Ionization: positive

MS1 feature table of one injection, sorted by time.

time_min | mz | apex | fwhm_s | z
4.61 | 370.253 | 3.3e1 | 4 | -
4.61 | 461.775 | 3.2e1 | 4 | -
4.62 | 163.137 | 7.2e1 | 3 | -
4.62 | 481.226 | 3.3e1 | 3 | -
4.63 | 363.151 | 4.8e1 | 4 | -
4.63 | 581.169 | 3.2e1 | 5 | -
4.63 | 193.089 | 2.3e1 | 3 | -
4.63 | 369.130 | 2.3e1 | 4 | -
4.63 | 671.196 | 1.9e1 | 2 | -
4.65 | 137.064 | 6.5e1 | 3 | -
4.66 | 596.171 | 3.9e1 | 8 | -
4.67 | 609.187 | 7.0e1 | 4 | -
4.67 | 593.158 | 7.0e1 | 4 | 1
4.67 | 789.201 | 1.9e1 | 6 | -
4.68 | 788.222 | 4.9e1 | 3 | -
4.68 | 375.008 | 3.0e1 | 3 | -
4.68 | 229.985 | 1.6e1 | 4 | -
4.68 | 289.993 | 3.7e1 | 4 | -
4.68 | 545.210 | 2.1e1 | 4 | -
4.69 | 165.060 | 6.8e1 | 3 | -
4.69 | 344.260 | 3.0e1 | 3 | -
4.70 | 540.246 | 3.4e1 | 4 | -
4.70 | 186.965 | 2.8e1 | 6 | -
4.70 | 584.239 | 2.0e1 | 4 | -
4.73 | 557.171 | 4.1e1 | 4 | -
4.74 | 831.242 | 3.5e1 | 4 | -
4.74 | 533.200 | 2.9e1 | 3 | -
4.74 | 655.188 | 5.2e1 | 3 | -
4.75 | 699.076 | 2.0e1 | 3 | -
4.76 | 625.182 | 3.6e1 | 6 | -
4.77 | 344.264 | 3.3e1 | 4 | -
4.78 | 787.223 | 2.2e1 | 4 | 1
4.78 | 325.115 | 1.7e1 | 4 | -
4.79 | 128.956 | 4.6e1 | 16 | -
4.79 | 111.987 | 1.8e1 | 9 | -
4.81 | 130.970 | 5.1e1 | 27 | -
4.81 | 102.014 | 1.5e1 | 4 | -
4.82 | 207.073 | 4.7e1 | 3 | -
4.82 | 141.964 | 3.2e1 | 20 | -
4.83 | 375.011 | 5.4e1 | 3 | -
4.84 | 165.060 | 4.9e1 | 3 | -
4.84 | 823.223 | 2.7e1 | 2 | -
4.85 | 855.155 | 3.9e1 | 6 | -
4.85 | 195.072 | 2.4e1 | 3 | -
4.85 | 746.688 | 2.1e1 | 4 | -
4.85 | 1534.348 | 2.1e1 | 2 | -
4.86 | 177.061 | 6.0e1 | 5 | -
4.86 | 1511.426 | 5.7e1 | 3 | -
4.86 | 1571.448 | 5.0e1 | 3 | 1
4.86 | 799.180 | 3.4e1 | 4 | -
4.86 | 783.171 | 3.1e1 | 4 | -
4.86 | 763.189 | 2.9e1 | 3 | -
4.86 | 211.139 | 1.7e1 | 5 | -
4.86 | 1544.465 | 1.6e1 | 3 | -
4.87 | 824.131 | 6.7e1 | 4 | -
4.87 | 813.184 | 2.4e1 | 5 | -
4.87 | 1567.353 | 1.7e1 | 4 | -
4.88 | 798.168 | 4.2e1 | 3 | -
4.88 | 648.086 | 4.0e1 | 3 | -
4.88 | 1565.373 | 3.8e1 | 3 | -
4.88 | 772.643 | 3.7e1 | 5 | -
4.88 | 785.197 | 2.9e1 | 3 | -
4.88 | 413.572 | 1.8e1 | 5 | -
4.89 | 793.195 | 5.9e1 | 5 | -
4.89 | 1594.357 | 5.1e1 | 4 | -
4.89 | 809.171 | 2.2e1 | 3 | -
4.90 | 625.183 | 7.0e1 | 4 | -
4.90 | 186.964 | 2.6e1 | 6 | -
4.90 | 626.178 | 2.3e1 | 4 | -
4.92 | 463.132 | 5.7e1 | 4 | -
4.94 | 595.172 | 6.3e1 | 7 | 1
4.94 | 578.166 | 2.3e1 | 6 | -
4.94 | 789.167 | 1.9e1 | 4 | -
4.95 | 225.082 | 5.6e1 | 3 | -
4.95 | 158.009 | 2.2e1 | 10 | -
4.96 | 579.174 | 5.9e1 | 4 | -
4.96 | 581.156 | 3.7e1 | 4 | -
4.97 | 495.137 | 5.1e1 | 4 | -
4.97 | 581.164 | 3.3e1 | 3 | -
4.97 | 331.157 | 3.2e1 | 5 | -
4.97 | 177.061 | 2.1e1 | 7 | -
5.00 | 624.286 | 3.4e1 | 6 | -
5.00 | 578.171 | 3.3e1 | 5 | -
5.01 | 141.964 | 3.3e1 | 10 | -
5.02 | 649.257 | 6.1e1 | 4 | 1
5.02 | 207.106 | 4.6e1 | 4 | -
5.02 | 546.120 | 3.4e1 | 3 | -
5.02 | 111.023 | 3.2e1 | 6 | -
5.03 | 569.320 | 6.7e1 | 3 | -
5.03 | 189.094 | 5.4e1 | 4 | -
5.04 | 237.119 | 3.2e1 | 3 | -
5.05 | 158.005 | 2.5e1 | 5 | -
5.06 | 589.204 | 4.1e1 | 5 | -
5.06 | 656.208 | 3.6e1 | 4 | -
5.06 | 186.962 | 3.4e1 | 20 | -
5.07 | 128.954 | 4.1e1 | 7 | -
5.07 | 596.297 | 3.2e1 | 4 | -
5.07 | 590.196 | 2.3e1 | 4 | -
5.07 | 112.019 | 1.7e1 | 14 | -
5.07 | 559.175 | 2.9e1 | 2 | -
5.07 | 341.136 | 1.6e1 | 2 | -
5.09 | 347.081 | 6.5e1 | 4 | -
5.11 | 447.187 | 4.7e1 | 3 | -
5.11 | 289.098 | 2.1e1 | 3 | -
5.12 | 552.259 | 3.9e1 | 5 | -
5.12 | 401.162 | 1.9e1 | 3 | -
5.12 | 112.015 | 1.9e1 | 5 | -
5.12 | 838.732 | 1.7e1 | 3 | -
5.13 | 141.966 | 3.0e1 | 5 | -
5.14 | 569.209 | 2.1e1 | 4 | -
5.15 | 594.270 | 5.5e1 | 8 | -
5.15 | 787.222 | 4.3e1 | 4 | -
5.15 | 112.964 | 1.6e1 | 4 | -
5.17 | 336.187 | 2.8e1 | 4 | -
5.17 | 158.008 | 2.5e1 | 4 | -
5.17 | 771.722 | 1.8e1 | 3 | -
5.18 | 639.205 | 6.0e1 | 6 | 1
5.18 | 588.330 | 2.9e1 | 2 | -
5.18 | 128.955 | 5.4e1 | 10 | -
5.18 | 800.185 | 2.2e1 | 3 | -
5.19 | 315.236 | 2.7e1 | 3 | -
5.20 | 477.291 | 5.0e1 | 3 | -
5.20 | 433.119 | 4.5e1 | 4 | -
5.20 | 325.147 | 3.2e1 | 3 | -
5.20 | 115.968 | 1.7e1 | 3 | -
5.22 | 112.019 | 1.7e1 | 10 | -
5.23 | 191.149 | 5.2e1 | 3 | -
5.23 | 416.269 | 3.9e1 | 4 | -
5.23 | 371.205 | 2.3e1 | 4 | -
5.23 | 263.980 | 4.6e1 | 3 | -
5.23 | 550.258 | 1.9e1 | 7 | -
5.23 | 383.159 | 1.7e1 | 4 | -
5.24 | 105.036 | 3.4e1 | 3 | -
5.24 | 123.046 | 2.6e1 | 3 | -
5.24 | 742.220 | 2.1e1 | 3 | -
5.24 | 761.299 | 1.8e1 | 5 | -
5.24 | 289.008 | 1.8e1 | 4 | -
5.25 | 383.150 | 1.9e1 | 6 | -
5.27 | 158.008 | 2.2e1 | 9 | -
5.29 | 713.254 | 3.4e1 | 3 | -
5.29 | 633.085 | 2.7e1 | 4 | -
5.29 | 592.063 | 5.4e1 | 4 | -
5.29 | 590.083 | 2.7e1 | 3 | -
5.29 | 523.243 | 1.8e1 | 6 | -
5.30 | 522.258 | 7.2e1 | 5 | -
5.30 | 401.168 | 4.2e1 | 6 | -
5.30 | 1530.325 | 3.5e1 | 3 | 1
5.30 | 757.197 | 2.9e1 | 5 | -
5.30 | 1040.198 | 2.5e1 | 3 | 1
5.31 | 588.081 | 5.7e1 | 4 | -
5.31 | 956.266 | 2.4e1 | 2 | -
5.34 | 799.181 | 4.9e1 | 2 | -
5.34 | 515.162 | 2.7e1 | 3 | -
5.34 | 351.076 | 5.6e1 | 3 | -
5.35 | 416.266 | 4.6e1 | 3 | -
5.35 | 137.098 | 2.4e1 | 3 | -
5.35 | 284.077 | 2.2e1 | 2 | -
5.35 | 371.207 | 2.2e1 | 3 | -
5.36 | 195.143 | 6.9e1 | 2 | -
5.36 | 149.134 | 2.8e1 | 3 | -
5.36 | 815.220 | 1.7e1 | 4 | -
5.36 | 102.014 | 1.5e1 | 5 | -
5.37 | 186.960 | 3.1e1 | 8 | -
5.40 | 835.269 | 5.1e1 | 3 | -
5.40 | 815.207 | 2.9e1 | 3 | 1
5.42 | 520.240 | 3.3e1 | 4 | -
5.42 | 347.084 | 2.0e1 | 3 | -
5.43 | 775.219 | 3.8e1 | 3 | -
5.43 | 684.198 | 2.0e1 | 3 | -
5.43 | 111.986 | 1.9e1 | 30 | -
5.46 | 113.969 | 5.4e1 | 5 | -
5.46 | 720.240 | 4.9e1 | 3 | -
5.46 | 110.020 | 2.2e1 | 11 | -
5.46 | 171.997 | 1.9e1 | 4 | -
5.47 | 660.208 | 4.4e1 | 3 | -
5.47 | 641.200 | 1.5e1 | 4 | -
5.48 | 186.962 | 3.8e1 | 18 | -
5.50 | 509.155 | 2.8e1 | 3 | -
5.51 | 111.982 | 1.8e1 | 5 | -
5.51 | 711.199 | 1.7e1 | 7 | -
5.52 | 714.209 | 5.6e1 | 3 | -
5.52 | 963.285 | 2.9e1 | 3 | -
5.52 | 747.227 | 2.1e1 | 5 | -
5.52 | 829.194 | 1.5e1 | 5 | -
5.53 | 671.204 | 5.5e1 | 4 | -
5.53 | 759.221 | 4.6e1 | 3 | -
5.53 | 772.231 | 2.6e1 | 6 | -
5.54 | 177.060 | 2.4e1 | 4 | -
5.54 | 790.166 | 2.0e1 | 3 | -
5.54 | 737.229 | 1.9e1 | 4 | -
5.56 | 802.231 | 4.1e1 | 3 | -
5.56 | 128.956 | 4.9e1 | 25 | -
5.56 | 592.202 | 3.6e1 | 3 | -
5.56 | 141.964 | 3.6e1 | 31 | -
5.56 | 715.199 | 3.4e1 | 3 | -
5.57 | 835.271 | 5.9e1 | 4 | -
5.57 | 557.170 | 5.9e1 | 4 | 1
5.57 | 158.009 | 2.7e1 | 6 | -
5.58 | 317.255 | 4.7e1 | 2 | -
5.58 | 595.299 | 2.6e1 | 3 | -
